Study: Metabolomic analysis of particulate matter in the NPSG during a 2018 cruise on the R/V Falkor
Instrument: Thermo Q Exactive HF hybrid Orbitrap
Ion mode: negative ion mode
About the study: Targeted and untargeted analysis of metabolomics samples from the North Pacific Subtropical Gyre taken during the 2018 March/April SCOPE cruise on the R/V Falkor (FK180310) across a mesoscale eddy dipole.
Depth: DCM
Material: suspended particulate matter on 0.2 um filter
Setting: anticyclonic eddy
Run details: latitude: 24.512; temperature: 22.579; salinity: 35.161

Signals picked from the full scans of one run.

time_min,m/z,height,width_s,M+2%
0.20,117.018,2.6e5,11,-
0.20,202.073,2.4e5,6,-
0.20,183.067,2.2e5,7,-
0.20,160.051,2.2e5,7,-
0.20,146.035,2.1e5,6,-
0.20,150.030,1.9e5,6,-
0.20,113.035,1.9e5,6,-
0.20,174.078,1.8e5,6,-
0.20,243.087,1.6e5,15,-
0.20,60.974,1.3e5,7,-
0.20,299.113,8.9e4,7,-
0.20,138.019,8.9e4,11,-
0.22,107.024,5.2e5,6,-
0.22,171.067,5.1e5,5,-
0.22,186.078,4.8e5,4,-
0.22,175.062,4.2e5,6,-
0.22,98.024,3.3e5,6,-
0.22,144.056,2.6e5,9,-
0.22,198.078,2.5e5,7,-
0.22,113.060,2.0e5,7,-
0.22,272.884,1.8e5,10,-
0.22,60.980,1.7e5,18,-
0.22,128.034,1.5e5,49,-
0.22,103.039,9.7e4,8,-
0.22,389.182,9.0e4,6,-
0.22,365.182,8.5e4,7,-
0.23,60.870,5.4e5,8,-
0.23,87.008,5.0e5,59,-
0.23,227.385,1.6e5,9,-
0.23,405.213,1.2e5,18,-
0.23,199.097,1.1e5,20,-
0.25,73.028,4.4e5,74,-
0.27,91.021,2.4e5,43,-
0.27,61.009,2.1e5,31,-
0.27,60.974,1.9e5,6,-
0.27,89.060,1.3e5,35,-
0.27,117.055,1.1e5,11,-
0.27,311.169,1.0e5,10,-
0.27,334.160,9.2e4,11,-
0.30,261.098,1.2e5,18,-
0.31,200.173,1.1e5,11,-
0.34,61.009,1.4e5,15,-
0.34,349.151,8.4e4,8,-
0.36,60.870,5.7e5,10,-
0.36,329.161,1.2e5,30,-
0.37,61.027,2.5e5,18,-
0.37,227.380,1.9e5,12,-
0.37,231.124,1.4e5,66,-
0.37,169.086,1.3e5,16,-
0.37,61.006,1.2e5,5,-
0.37,249.098,1.2e5,6,-
0.37,124.998,1.2e5,47,-
0.37,290.133,1.2e5,9,-
0.39,331.140,1.4e5,65,-
0.39,103.039,1.2e5,6,-
0.40,261.135,1.2e5,18,-
0.40,166.050,1.1e5,16,-
0.40,239.140,1.1e5,11,-
0.42,118.040,3.1e5,7,-
0.42,124.051,2.5e5,12,-
0.42,60.957,2.5e5,34,-
0.42,278.133,2.0e5,37,-
0.42,146.071,1.9e5,11,-
0.42,74.024,1.8e5,10,-
0.42,199.134,1.5e5,9,-
0.42,72.992,1.5e5,9,-
0.42,299.114,1.3e5,5,-
0.42,96.959,1.3e5,4,-
0.42,125.060,9.4e4,13,-
0.44,114.935,5.0e5,37,-
0.45,96.976,2.9e5,152,-
0.45,373.187,1.3e5,23,-
0.45,247.082,1.3e5,32,-
0.47,285.135,1.5e5,26,-
0.47,119.034,1.2e5,18,-
0.47,139.075,1.0e5,10,-
0.47,361.188,9.2e4,8,-
0.48,272.884,1.1e5,11,-
0.50,165.019,2.0e5,69,-
0.50,345.156,1.8e5,85,-
0.50,117.091,1.2e5,30,-
0.50,89.023,1.1e5,20,-
0.53,299.150,2.1e5,29,-
0.55,120.056,4.6e5,6,-
0.55,134.035,4.4e5,6,-
0.55,105.045,4.2e5,5,-
0.55,130.040,3.6e5,4,-
0.55,157.051,3.3e5,6,-
0.55,171.067,3.3e5,9,-
0.55,133.051,3.0e5,11,-
0.55,96.056,1.7e5,26,-
0.55,169.050,1.2e5,5,-
0.56,227.374,1.9e5,15,-
0.56,157.015,1.2e5,17,-
0.56,84.008,1.2e5,12,-
0.58,227.092,1.6e5,76,-
0.58,111.044,1.5e5,48,-
0.58,227.201,1.4e5,64,-
0.58,319.140,1.3e5,35,-
0.59,61.036,2.0e5,31,-
0.59,227.369,1.9e5,18,-
0.59,199.097,1.3e5,67,-
0.59,283.119,1.1e5,16,-
0.61,331.177,1.7e5,30,-
0.61,301.166,1.3e5,14,-
0.61,206.075,1.2e5,8,-
0.61,349.187,1.2e5,20,-
0.62,115.075,3.3e5,50,-
0.62,149.994,2.4e5,10,-
0.62,60.974,1.5e5,23,-
0.62,189.112,9.0e4,8,-
0.64,96.969,1.4e5,7,-
0.66,301.130,1.7e5,60,-
0.66,213.073,1.3e5,16,-
0.66,403.198,1.2e5,9,-
0.66,158.008,1.1e5,12,-
0.66,157.086,1.1e5,33,-
0.67,249.098,1.1e5,13,-
0.69,61.027,2.5e5,28,-
0.69,246.930,1.7e5,17,-
0.69,205.108,1.4e5,14,-
0.72,373.187,1.9e5,59,-
0.72,449.240,1.0e5,15,-
0.73,155.071,2.6e5,156,-
0.73,185.045,8.9e4,6,-
0.75,134.035,3.8e5,6,-
0.75,61.036,2.4e5,5,-
0.75,146.071,1.5e5,15,-
0.75,117.055,1.0e5,5,-
0.75,214.080,9.9e4,10,-
0.75,123.044,8.3e4,12,-
0.76,65.013,5.6e5,7,-
0.76,120.056,5.2e5,7,-
0.76,82.029,5.0e5,6,-
0.76,136.051,4.6e5,6,-
0.76,148.051,4.4e5,7,-
0.76,150.066,3.7e5,5,-
0.76,121.051,3.7e5,7,-
0.76,163.062,3.6e5,5,-
0.76,110.035,3.3e5,7,-
0.76,124.051,2.9e5,10,-
0.76,133.051,2.8e5,6,-
0.76,122.035,2.6e5,7,-
0.76,186.078,2.5e5,9,-
0.76,107.024,2.4e5,11,-
0.76,95.024,2.3e5,10,-
0.76,76.987,1.9e5,8,-
0.76,74.024,1.8e5,17,-
0.76,144.056,1.7e5,23,-
0.76,108.019,1.7e5,8,-
0.76,108.056,1.6e5,18,-
0.76,125.035,1.4e5,17,-
0.76,134.071,1.3e5,14,-
0.76,121.040,1.3e5,8,-
0.76,96.008,1.2e5,13,-
0.76,321.156,1.1e5,7,-
0.76,172.062,1.1e5,7,-
0.76,157.015,9.7e4,17,-
0.78,68.013,4.0e5,5,-
0.78,114.019,2.4e5,27,-
0.78,162.067,1.7e5,9,-
0.78,285.135,1.4e5,9,-
0.78,157.086,1.4e5,10,-
0.78,200.173,1.3e5,6,-
0.78,210.059,1.2e5,13,-
0.78,137.940,1.2e5,27,-
0.78,260.122,1.0e5,7,-
0.78,216.089,8.8e4,8,-
0.79,305.125,2.2e5,33,-
0.79,149.046,1.7e5,5,-
0.79,127.075,1.0e5,13,-
0.79,215.074,9.4e4,19,-
0.81,96.984,1.1e5,13,-
0.81,72.008,1.1e5,18,-
0.83,60.974,2.1e5,30,-
0.83,393.213,1.3e5,34,-
0.83,447.224,9.7e4,5,-
0.84,195.905,1.6e5,14,-
0.86,114.935,4.8e5,9,-
0.86,61.017,2.6e5,6,-
0.86,246.930,1.3e5,45,-
0.87,60.869,4.2e5,8,-
0.89,311.169,1.5e5,35,-
0.89,255.087,1.1e5,14,-
0.89,389.182,1.1e5,13,-
0.89,119.034,1.1e5,8,-
0.89,239.140,9.2e4,12,-
0.90,349.188,1.3e5,5,-
0.90,290.133,1.1e5,22,-
0.90,205.159,1.1e5,10,-
0.92,61.027,2.8e5,17,-
0.92,60.958,1.6e5,8,-
0.92,89.023,1.6e5,54,-
0.92,247.082,1.1e5,8,-
0.93,405.213,1.7e5,11,-
0.93,185.118,7.9e4,7,-
0.95,114.935,4.8e5,15,-
0.95,227.364,2.3e5,17,-
0.95,103.039,1.4e5,62,-
0.95,285.135,1.2e5,21,-
